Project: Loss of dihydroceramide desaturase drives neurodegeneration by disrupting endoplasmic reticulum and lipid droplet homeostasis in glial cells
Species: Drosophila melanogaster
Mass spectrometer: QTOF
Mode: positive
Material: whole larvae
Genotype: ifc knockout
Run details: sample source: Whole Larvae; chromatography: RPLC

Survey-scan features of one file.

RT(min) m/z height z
1.09 1033.052 6.7e3 3
1.09 1324.065 6.5e3 -
1.09 1331.059 5.5e3 -
1.09 1030.050 5.1e3 -
1.09 1107.679 4.7e3 2
1.09 1107.980 4.7e3 -
1.09 1010.165 4.6e3 -
1.09 1032.943 4.5e3 3
1.09 1137.289 4.4e3 -
1.09 1549.073 4.4e3 2
1.09 1010.074 4.3e3 -
1.09 1167.553 4.3e3 2
1.09 1334.491 4.2e3 -
1.09 1330.916 4.2e3 1
1.09 1018.867 4.0e3 -
1.09 1176.838 4.0e3 -
1.09 1323.682 3.9e3 -
1.09 1242.730 3.9e3 -
1.09 1159.056 3.8e3 -
1.09 1264.033 3.8e3 1
1.09 280.264 3.7e3 -
1.09 1397.571 3.6e3 -
1.09 1553.067 3.6e3 -
1.09 1397.444 3.6e3 -
1.09 1177.171 3.5e3 -
1.09 1327.060 3.4e3 -
1.09 1185.048 3.1e3 1
1.09 1530.324 3.1e3 2
1.09 1175.064 3.1e3 -
1.09 1167.430 3.1e3 2
1.09 1334.916 3.0e3 -
1.09 1555.331 2.9e3 2
1.09 1335.051 2.8e3 -
1.09 1245.083 2.6e3 -
1.09 1106.406 2.3e3 -
1.09 1331.351 9.7e3 -
1.09 1331.203 8.5e3 1
1.09 1184.239 8.2e3 -
1.09 1158.554 6.8e3 -
1.09 1111.080 6.2e3 -
1.09 1530.480 5.8e3 -
1.09 1327.780 5.6e3 1
1.09 1230.973 5.4e3 -
1.09 1323.931 5.3e3 -
1.09 1183.329 5.0e3 -
1.09 1017.142 4.6e3 -
1.09 1261.023 4.6e3 -
1.09 1244.504 4.2e3 -
1.09 1018.237 4.2e3 -
1.09 403.233 4.1e3 -
1.09 1030.273 4.0e3 -
1.09 1184.745 3.9e3 -
1.09 1555.496 3.9e3 -
1.09 1555.664 3.8e3 -
1.09 1185.478 3.5e3 -
1.09 1007.162 3.4e3 -
1.09 1244.954 3.3e3 -
1.09 1114.157 3.3e3 -
1.09 1353.415 3.3e3 -
1.09 1299.847 3.3e3 -
1.09 1334.200 3.2e3 -
1.09 1111.279 3.2e3 -
1.09 1059.355 3.1e3 -
1.09 1183.463 3.1e3 -
1.09 1200.377 3.0e3 -
1.09 1388.483 2.9e3 -
1.09 1551.330 2.8e3 3
1.09 1330.317 2.7e3 -
1.09 1548.906 2.6e3 3
1.10 1382.723 9.2e3 1
1.10 1328.650 8.2e3 -
1.10 1382.389 7.7e3 2
1.10 1184.112 6.8e3 2
1.10 1551.498 6.6e3 3
1.10 1183.190 6.4e3 -
1.10 1260.614 5.9e3 -
1.10 1383.387 5.4e3 -
1.10 1029.938 5.2e3 -
1.10 1264.323 4.8e3 -
1.10 1114.297 4.4e3 -
1.10 1018.325 4.3e3 -
1.10 1530.654 4.2e3 -
1.10 1332.045 3.9e3 -
1.10 1244.624 3.6e3 -
1.10 1052.876 3.6e3 -
1.10 1035.828 3.6e3 -
1.10 1176.615 3.4e3 3
1.10 1300.184 3.2e3 -
1.10 1120.668 3.1e3 -
1.10 1185.190 3.1e3 1
1.10 1530.994 3.0e3 -
1.10 1029.828 3.0e3 3
1.10 1353.125 3.0e3 -
1.10 1185.907 3.0e3 -
1.10 1299.680 2.9e3 3
1.11 1379.551 9.0e3 2
1.11 1184.363 7.9e3 -
1.11 1380.220 7.3e3 -
1.11 1242.395 7.2e3 -
1.11 1183.987 5.9e3 2
1.11 1382.222 5.5e3 3
1.11 1258.037 5.4e3 -
1.11 1107.884 5.2e3 -
1.11 1242.617 5.0e3 -
1.11 1326.188 4.9e3 -
1.11 1107.580 4.2e3 2
1.11 1353.268 4.0e3 -
1.11 1052.657 3.9e3 -
1.11 1247.177 3.6e3 -
1.11 1114.585 3.4e3 -
1.11 1332.518 3.2e3 -
1.11 1353.549 3.1e3 -
1.11 959.126 3.0e3 -
1.11 1263.890 2.9e3 -
1.11 1136.735 2.8e3 -
1.12 1182.905 8.1e3 -
1.12 1183.050 8.0e3 -
1.12 1182.617 7.5e3 -
1.12 1182.762 7.5e3 -
1.12 1257.893 7.4e3 -
1.12 1098.147 6.9e3 1
1.12 1379.384 6.4e3 3
1.12 1329.033 6.2e3 -
1.12 1329.517 5.8e3 -
1.12 1329.192 5.7e3 2
1.12 1100.658 5.7e3 2
1.12 1052.768 5.0e3 -
1.12 1264.174 4.9e3 -
1.12 1100.411 4.6e3 2
1.12 1182.474 4.6e3 -
1.12 1096.288 4.5e3 -
1.12 1467.206 4.4e3 -
1.12 961.254 4.2e3 -
1.12 1114.444 4.1e3 -
1.12 1243.979 4.0e3 -
1.12 1257.320 3.9e3 -
1.12 1467.375 3.9e3 -
1.12 1243.820 3.9e3 2
1.12 1467.040 3.8e3 -
1.12 1326.346 3.6e3 -
1.12 1246.823 3.6e3 -
1.12 1159.181 3.5e3 -
1.12 1331.856 3.5e3 2
1.12 1470.703 3.5e3 -
1.12 1246.977 3.4e3 -
1.12 1326.513 3.1e3 -
1.12 1188.608 3.1e3 -
1.13 1257.609 8.3e3 -
1.13 1383.056 7.9e3 -
1.13 1098.860 7.6e3 -
1.13 1284.984 6.8e3 1
1.13 1328.851 6.8e3 2
1.13 1281.830 6.0e3 2
1.13 1100.534 5.9e3 2
1.13 1284.575 5.7e3 1
1.13 1289.966 5.4e3 -
1.13 1100.779 5.4e3 -
1.13 1326.022 5.3e3 -
1.13 1289.765 5.0e3 -
1.13 1605.467 4.9e3 1
1.13 1035.158 4.1e3 -
1.13 961.505 3.9e3 -
1.13 1243.647 3.8e3 2
1.13 1294.360 3.8e3 -
1.13 1288.978 3.8e3 -
1.13 1136.590 3.7e3 -
1.13 1294.160 3.6e3 -
1.13 961.129 3.5e3 2
1.13 1183.856 3.0e3 -
1.13 1185.762 3.0e3 -
1.13 1241.809 2.9e3 -
1.13 1103.154 2.9e3 -
1.13 1288.175 2.8e3 -
1.13 1052.545 2.7e3 -
1.14 1099.003 7.0e3 -
1.14 1281.666 7.0e3 2
1.14 1096.143 6.1e3 -
1.14 1281.559 5.6e3 -
1.14 1096.001 5.5e3 -
1.14 1325.686 5.4e3 -
1.14 1095.857 4.8e3 -
1.14 1522.972 4.6e3 2
1.14 1605.217 4.2e3 2
1.14 1294.562 4.1e3 -
1.14 1103.281 3.3e3 -
1.14 1289.565 3.2e3 1
1.14 1380.555 3.2e3 -
1.14 1285.656 3.2e3 3
1.14 1601.458 3.1e3 -
1.14 1612.201 3.1e3 -
1.14 1287.987 2.7e3 -
1.14 1098.433 1.0e4 -
1.14 1098.575 1.0e4 -
1.14 1098.719 9.5e3 -
1.14 1281.350 9.5e3 -
1.14 1098.289 9.2e3 1
1.14 1281.507 8.3e3 1
1.14 1257.751 7.4e3 -
1.14 1280.989 7.2e3 1
1.14 1270.552 5.5e3 -
1.14 1284.370 5.1e3 1
1.14 1290.164 4.8e3 -
1.14 1285.768 4.2e3 -
1.14 1278.154 3.8e3 2
1.14 1223.966 3.8e3 -
1.14 1601.209 3.5e3 -
1.14 1213.982 3.2e3 -
1.14 1612.451 3.1e3 -
1.14 1325.521 3.1e3 3
1.14 1008.650 2.9e3 -
1.15 1215.374 1.0e4 -
1.15 1516.975 9.5e3 2
1.15 1268.763 9.4e3 1
1.15 1214.575 8.4e3 1
1.15 1219.571 7.7e3 -
1.15 1219.370 7.5e3 -
1.15 1219.169 6.8e3 -
1.15 1284.780 6.6e3 1
1.15 1588.962 5.9e3 1
1.15 1273.551 5.7e3 -
1.15 1589.462 5.5e3 1
1.15 1218.969 4.9e3 1
1.15 1278.339 4.8e3 -
1.15 1605.968 4.3e3 -
1.15 1223.767 4.3e3 -
1.15 1284.174 4.2e3 1
1.15 1277.947 4.2e3 -
1.15 1262.163 4.0e3 -
1.15 1258.181 4.0e3 -
1.15 1290.362 3.9e3 -
1.15 1098.006 3.9e3 -
1.15 1224.168 3.8e3 -
1.15 959.253 3.5e3 -
1.15 1278.842 3.5e3 -
1.15 1214.378 3.4e3 -
1.15 1289.168 3.3e3 -
1.15 1096.430 3.2e3 -
1.15 1258.323 3.2e3 -
1.15 1520.978 3.0e3 2
1.15 1218.770 2.6e3 -
1.15 1277.546 2.5e3 -
1.16 1264.355 1.0e4 -
1.16 1261.558 9.9e3 -
1.16 1274.346 9.1e3 -
1.16 1274.544 9.0e3 -
1.16 1261.755 9.0e3 -
1.16 1274.745 7.6e3 -
1.16 1267.764 7.5e3 -
1.16 1580.196 7.3e3 2
1.16 1278.940 6.9e3 -
1.16 1274.148 6.7e3 1
1.16 1278.735 6.4e3 -
1.16 1008.816 5.8e3 3
1.16 1516.723 5.7e3 2
1.16 1521.230 5.5e3 2
1.16 1273.753 5.4e3 -
1.16 296.259 5.2e3 -
1.16 1273.953 5.2e3 1
1.16 1009.317 5.0e3 -
1.16 1591.940 4.1e3 2
1.16 1273.153 3.8e3 -
1.16 1529.207 3.6e3 2
1.16 1054.301 3.6e3 -
1.16 1223.568 3.5e3 -
1.16 1529.959 3.5e3 -
1.16 1271.571 3.4e3 -
1.16 1284.654 3.4e3 -
1.16 1575.942 3.2e3 2
1.16 1528.464 3.0e3 2
1.16 1271.771 2.9e3 -
1.16 1272.167 2.9e3 -
1.16 1379.216 2.7e3 -
1.17 1267.966 1.0e4 1
1.17 1584.453 8.0e3 2
1.17 1512.716 7.7e3 2
1.17 1260.943 7.5e3 1
1.17 1219.772 6.1e3 -
1.17 1008.983 6.1e3 -
1.17 1279.143 6.1e3 -
1.17 1278.525 6.0e3 1
1.17 1576.191 5.4e3 2
1.17 1273.351 5.3e3 -
1.17 1272.564 4.6e3 -
1.17 1529.456 4.5e3 -
1.17 1271.971 3.3e3 1
1.17 1214.184 3.2e3 -
1.17 1258.448 3.2e3 -
1.17 1584.201 2.8e3 -
1.17 1274.643 2.8e3 2
1.17 1065.714 2.7e3 -
1.17 1054.467 2.6e3 -
1.17 1065.781 2.3e3 -
1.18 1261.161 1.0e4 -
1.18 1275.049 5.5e3 -
1.18 1209.975 5.4e3 -
1.18 1586.694 5.3e3 2
1.18 1275.450 4.8e3 -
1.18 1274.846 4.7e3 -
1.18 1049.035 3.4e3 -
1.18 1567.187 3.3e3 -
1.18 1261.826 3.2e3 -
1.18 1277.745 3.1e3 -
1.18 1279.048 2.9e3 2
1.18 1030.050 2.9e3 -
1.18 1279.447 2.6e3 -
1.18 1252.837 7.1e3 -
1.18 1275.250 6.0e3 -
1.18 1062.545 5.9e3 3
1.18 1257.461 5.8e3 -
1.18 1512.466 5.7e3 2
1.18 1258.839 4.3e3 -
1.18 1259.240 3.9e3 -
1.18 931.966 3.2e3 -
1.18 1566.937 3.2e3 2
1.18 1272.363 3.0e3 -
1.18 1582.688 2.5e3 -
1.18 105.954 2.4e3 -
1.19 1253.038 7.8e3 -
1.19 1044.032 7.6e3 3
1.19 1253.238 6.7e3 -
1.19 979.985 6.6e3 2
1.19 1252.637 6.2e3 1
1.19 1252.437 4.9e3 1
1.19 1049.202 4.2e3 -
1.19 1258.633 3.9e3 -
1.19 1043.866 3.7e3 3
1.19 1275.650 3.2e3 -
1.19 1062.375 2.9e3 3
1.19 1516.469 2.3e3 -
1.19 1120.160 2.1e3 -
1.20 980.236 7.3e3 -
1.20 1259.040 3.9e3 1
1.20 1049.536 3.7e3 -
1.20 1074.824 3.5e3 3
1.20 1257.223 3.2e3 -
1.20 1242.057 3.0e3 -
1.20 1512.211 2.6e3 -
1.20 1033.723 2.2e3 -
1.20 1047.204 2.1e3 -
1.21 980.738 4.0e3 -
1.21 1161.810 3.1e3 -
1.21 979.735 2.9e3 -
1.22 1049.369 3.6e3 -
1.22 724.709 2.8e3 -
1.22 1054.160 2.4e3 -
1.22 865.301 2.4e3 -
1.22 1185.628 2.0e3 -
1.22 840.787 1.9e3 3
1.23 1297.950 3.2e3 -
1.23 865.136 3.1e3 3
1.23 884.431 2.7e3 -
1.23 1075.827 2.7e3 -
1.23 1047.535 2.5e3 -
1.23 1103.533 2.4e3 -
1.23 1165.433 2.4e3 -
1.23 1291.665 1.8e3 -
1.23 1317.711 1.6e3 -
1.23 608.949 4.7e3 3
1.23 1038.163 4.7e3 -
1.23 1296.951 3.6e3 2
1.23 1038.562 3.2e3 -
1.23 1549.241 2.7e3 -
1.23 790.931 2.6e3 2
1.23 1054.368 2.5e3 -
1.23 1261.447 2.0e3 -
1.23 893.448 2.0e3 -
1.23 1306.182 2.0e3 2
1.24 912.419 8.6e3 2
1.24 724.375 3.3e3 1
1.24 806.035 3.2e3 -
1.24 789.939 3.1e3 2
1.24 1083.993 2.6e3 -
1.24 1042.558 2.6e3 -
1.24 1190.002 2.5e3 2
1.24 548.859 2.3e3 -
1.24 782.427 2.2e3 -
1.24 1260.333 2.2e3 -
1.24 1017.050 2.1e3 -
1.24 834.959 2.1e3 -
1.24 884.763 2.1e3 -
1.25 630.062 6.9e3 -
1.25 630.367 5.7e3 -
1.25 138.055 5.6e3 -
1.25 646.978 5.1e3 -
1.25 784.052 5.1e3 -
1.25 1037.962 4.5e3 -
1.25 1272.036 4.4e3 -
1.25 861.457 4.2e3 2
1.25 1038.365 3.7e3 -
1.25 1262.521 3.0e3 2
1.25 798.366 2.8e3 -
1.25 1272.542 2.8e3 -
1.25 599.855 2.8e3 2
1.25 764.407 2.7e3 3
1.25 864.965 2.6e3 2
1.25 1290.667 2.6e3 -
1.25 978.481 2.4e3 -
1.25 870.792 2.4e3 3
1.25 849.940 2.4e3 2
1.25 1324.207 2.2e3 -
